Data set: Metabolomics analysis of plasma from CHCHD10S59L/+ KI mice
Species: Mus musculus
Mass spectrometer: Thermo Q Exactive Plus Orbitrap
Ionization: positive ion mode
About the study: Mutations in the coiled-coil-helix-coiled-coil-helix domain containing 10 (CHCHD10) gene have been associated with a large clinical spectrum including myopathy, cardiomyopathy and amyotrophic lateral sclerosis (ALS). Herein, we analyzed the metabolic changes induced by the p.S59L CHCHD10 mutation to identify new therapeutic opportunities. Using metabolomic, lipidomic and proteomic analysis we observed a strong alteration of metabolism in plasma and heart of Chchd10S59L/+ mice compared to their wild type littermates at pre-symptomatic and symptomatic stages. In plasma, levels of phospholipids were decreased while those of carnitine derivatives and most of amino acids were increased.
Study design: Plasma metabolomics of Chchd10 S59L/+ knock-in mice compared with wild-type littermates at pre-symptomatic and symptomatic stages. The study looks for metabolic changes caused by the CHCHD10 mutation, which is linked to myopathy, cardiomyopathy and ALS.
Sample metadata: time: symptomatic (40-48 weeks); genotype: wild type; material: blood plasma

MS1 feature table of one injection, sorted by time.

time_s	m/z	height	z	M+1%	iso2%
96	224.090	2.5e5	-	-	-
96	128.107	1.1e6	-	-	-
96	167.071	7.1e5	-	-	-
96	276.164	5.0e5	-	-	-
96	111.056	3.2e5	-	-	-
96	373.290	2.8e5	-	-	-
96	184.097	1.6e6	-	-	-
96	238.144	3.3e5	-	-	-
96	226.081	2.6e5	-	-	-
96	275.165	2.6e5	-	-	-
96	215.159	2.6e5	-	-	-
96	217.108	2.3e5	-	-	-
97	129.091	6.7e5	-	-	-
97	207.102	4.6e5	-	-	-
97	130.967	3.0e5	-	-	-
97	136.076	2.7e5	-	-	-
97	280.192	2.5e5	-	-	-
97	305.223	7.2e5	1	23	-
97	288.196	3.5e5	-	-	-
97	383.266	2.4e5	-	-	-
97	225.113	5.5e5	-	-	-
97	600.469	3.0e5	-	-	-
97	508.829	2.8e5	-	-	-
97	264.121	2.3e5	-	-	-
97	224.129	1.1e6	-	-	-
97	200.128	4.3e5	-	-	-
97	678.481	2.7e5	-	-	-
98	375.179	1.5e6	1	19	33
98	113.964	7.8e5	-	-	-
98	490.819	7.5e5	-	-	-
98	337.213	6.7e5	-	-	-
98	128.951	6.4e5	-	-	-
98	379.222	6.1e5	-	-	-
98	189.091	3.8e5	-	-	-
98	267.135	3.1e5	-	-	-
98	387.141	3.0e5	-	-	-
98	176.107	2.9e5	-	-	-
98	254.076	2.6e5	-	-	-
98	143.959	2.5e5	-	-	-
98	124.076	2.5e5	-	-	-
98	504.835	2.4e5	-	-	-
98	169.978	8.7e5	-	-	-
98	224.084	8.1e5	-	-	-
98	289.181	5.9e5	-	-	-
98	388.318	4.8e5	-	-	-
98	230.139	2.4e5	-	-	-
98	283.202	6.3e5	1	22	-
98	154.991	4.0e5	-	-	-
98	308.186	2.3e5	-	-	-
98	152.107	1.1e6	-	-	-
98	239.149	2.5e5	-	-	-
99	111.081	1.0e6	-	-	-
99	479.369	9.6e5	-	-	-
99	454.365	7.7e5	1	32	-
99	340.213	6.5e5	-	-	-
99	237.160	5.9e5	-	-	-
99	255.171	5.3e5	-	-	-
99	233.186	4.1e5	-	-	-
99	222.113	4.0e5	-	-	-
99	527.851	3.5e5	-	-	-
99	207.058	3.1e5	-	-	-
99	261.186	2.5e5	-	-	-
99	338.245	2.5e5	-	-	-
99	240.160	5.8e5	-	-	-
99	311.198	5.1e5	-	-	-
99	563.201	3.0e5	-	-	-
99	486.297	2.7e5	-	-	-
99	370.271	2.7e5	-	-	-
99	532.376	2.3e5	-	-	-
99	386.302	1.6e6	1	25	-
99	397.161	1.2e6	1	17	32
99	171.121	9.1e5	-	-	-
99	321.218	8.5e5	1	24	-
99	156.139	8.0e5	-	-	-
99	295.203	7.6e5	1	24	-
99	402.298	7.3e5	-	-	-
99	138.128	7.1e5	-	-	-
99	166.123	4.4e5	-	-	-
99	172.957	3.9e5	-	-	-
99	219.077	3.2e5	-	-	-
99	349.249	3.0e5	-	-	-
99	125.016	2.7e5	-	-	-
99	335.197	1.7e6	1	21	-
99	252.079	5.5e5	-	-	-
99	227.212	3.9e5	-	-	-
99	295.109	3.6e5	-	-	-
99	225.087	2.9e5	-	-	-
99	358.271	2.8e5	-	-	-
99	277.076	2.7e5	-	-	-
99	269.187	2.5e5	-	-	-
99	216.124	2.4e5	-	-	-
100	386.138	1.4e6	-	-	-
100	359.255	8.0e5	-	-	-
100	343.224	7.2e5	-	-	-
100	333.149	4.1e5	-	-	-
100	267.181	3.0e5	-	-	-
100	239.103	2.8e5	-	-	-
100	198.113	2.7e5	-	-	-
100	185.165	2.4e5	-	-	-
100	158.060	1.4e6	-	-	-
100	132.045	1.1e6	-	-	-
100	464.350	8.2e5	1	39	-
100	192.069	6.0e5	-	-	-
100	258.134	3.7e5	-	-	-
100	373.234	3.3e5	-	-	-
100	482.360	3.3e5	-	-	-
100	157.134	3.1e5	-	-	-
100	170.082	3.0e5	-	-	-
100	240.124	2.7e5	-	-	-
100	541.219	2.5e5	-	-	-
100	247.108	1.6e6	1	18	-
100	494.360	5.7e5	-	-	-
100	644.497	3.0e5	-	-	-
100	252.160	2.8e5	-	-	-
101	157.076	6.5e5	-	-	-
101	130.066	8.3e5	-	-	-
101	112.076	7.4e5	-	-	-
101	147.081	3.8e5	-	-	-
101	209.139	3.6e5	-	-	-
101	255.044	3.2e5	-	-	-
101	311.104	3.1e5	-	-	-
101	270.218	2.8e5	-	-	-
101	180.102	2.4e5	-	-	-
101	137.046	9.4e5	-	-	-
101	315.229	5.4e5	-	-	-
101	245.077	5.2e5	-	-	-
101	287.161	5.0e5	-	-	-
101	251.078	3.5e5	-	-	-
101	193.086	3.3e5	-	-	-
101	129.066	2.9e5	-	-	-
101	421.206	2.4e5	-	-	-
101	210.113	1.4e6	-	-	-
101	246.134	7.1e5	-	-	-
101	215.176	6.3e5	-	-	-
101	211.097	3.2e5	-	-	-
101	309.182	2.6e5	-	-	-
102	225.160	5.5e5	-	-	-
102	351.192	3.8e5	-	-	-
102	223.145	3.0e5	-	-	-
102	140.107	2.6e5	-	-	-
102	215.140	2.3e5	-	-	-
102	250.094	9.9e5	1	10	-
102	114.055	7.7e5	-	-	-
102	151.006	6.5e5	-	-	-
102	165.091	4.3e5	-	-	-
102	124.053	3.9e5	-	-	-
102	132.066	4.1e5	-	-	-
102	147.092	3.3e5	-	-	-
102	76.040	2.5e5	-	-	-
102	204.124	7.8e5	-	-	-
102	436.161	6.2e5	1	23	-
102	381.213	6.1e5	-	-	-
103	299.161	2.5e5	-	-	-
103	298.098	1.4e6	1	12	-
103	188.074	7.9e5	-	-	-
103	162.055	5.9e5	-	-	-
103	199.144	3.0e5	-	-	-
104	355.224	1.2e6	1	18	-
104	136.062	3.1e5	-	-	-
104	123.081	8.3e5	1	9	-
104	102.056	5.1e5	-	-	-
105	259.108	1.7e6	-	-	-
105	168.102	7.2e5	-	-	-
105	138.092	3.8e5	-	-	-
105	116.046	1.7e6	-	-	-
105	151.076	7.0e5	-	-	-
105	260.112	2.6e5	-	-	-
106	151.097	1.5e6	-	-	-
106	153.041	6.7e5	-	-	-
106	150.128	4.8e5	-	-	-
106	187.145	1.4e6	1	9	-
106	142.087	5.6e5	-	-	-
106	202.108	3.1e5	-	-	-
107	89.060	3.3e5	-	-	-
107	316.140	2.8e5	-	-	-
107	157.086	1.1e6	1	9	-
107	199.181	6.0e5	-	-	-
109	266.114	7.4e5	1	16	-
109	759.516	2.5e5	1	56	-
109	247.093	2.4e5	-	-	-
109	273.145	7.3e5	-	-	-
109	126.055	3.4e5	-	-	-
110	124.112	1.7e6	1	10	-
110	311.234	1.5e6	1	16	-
110	369.353	1.4e6	1	31	-
110	338.342	1.3e6	1	22	-
110	298.275	1.2e6	1	19	-
110	294.243	1.2e6	1	17	-
110	125.097	9.4e5	-	-	-
110	153.091	9.4e5	-	-	-
110	502.318	9.4e5	1	29	-
110	139.123	9.1e5	1	11	-
110	337.260	8.9e5	-	-	-
110	279.233	8.7e5	-	-	-
110	310.238	8.2e5	-	-	-
110	210.161	6.8e5	-	-	-
110	107.086	6.7e5	-	-	-
110	265.253	6.6e5	-	-	-
110	152.107	6.5e5	-	-	-
110	146.060	6.2e5	-	-	-
